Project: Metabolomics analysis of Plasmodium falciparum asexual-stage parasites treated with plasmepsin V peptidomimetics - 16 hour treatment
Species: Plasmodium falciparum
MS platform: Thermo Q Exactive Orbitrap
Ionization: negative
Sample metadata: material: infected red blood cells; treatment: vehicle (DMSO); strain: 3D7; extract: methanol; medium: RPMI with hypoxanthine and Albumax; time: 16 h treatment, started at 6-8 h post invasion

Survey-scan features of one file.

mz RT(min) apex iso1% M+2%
897.712 7.16 2.5e5 - -
769.773 7.16 1.4e5 - -
886.728 7.16 1.2e5 - -
739.263 7.16 1.1e5 - -
800.773 7.16 1.0e5 - -
188.911 7.18 1.9e5 - -
707.772 7.18 1.6e5 - -
853.758 7.18 8.3e4 - -
294.848 7.18 8.2e4 - -
944.024 7.18 7.7e4 - -
724.775 7.18 7.3e4 - -
206.917 7.18 7.2e4 - -
400.780 7.18 5.8e4 - -
694.809 7.19 1.6e5 - -
780.762 7.19 1.2e5 - -
652.814 7.19 9.3e4 - -
772.747 7.19 7.2e4 - -
742.541 7.19 5.7e4 - -
711.437 7.19 5.4e4 - -
284.268 7.21 1.4e5 - -
686.781 7.21 8.8e4 - -
960.675 7.21 8.0e4 - -
560.818 7.21 7.8e4 - -
630.836 7.21 6.3e4 - -
736.799 7.24 1.1e5 - -
666.782 7.24 8.3e4 - -
878.706 7.24 5.9e4 - -
599.834 7.26 1.2e5 - -
228.888 7.26 1.2e5 - -
855.729 7.26 1.1e5 - -
860.050 7.26 1.1e5 - -
716.790 7.26 1.1e5 - -
100.973 7.26 9.7e4 - -
228.969 7.26 9.6e4 - -
122.950 7.26 9.3e4 - -
294.840 7.26 7.2e4 - -
727.780 7.26 6.8e4 - -
738.113 7.28 8.2e4 - -
845.730 7.28 7.5e4 - -
261.918 7.28 6.4e4 - -
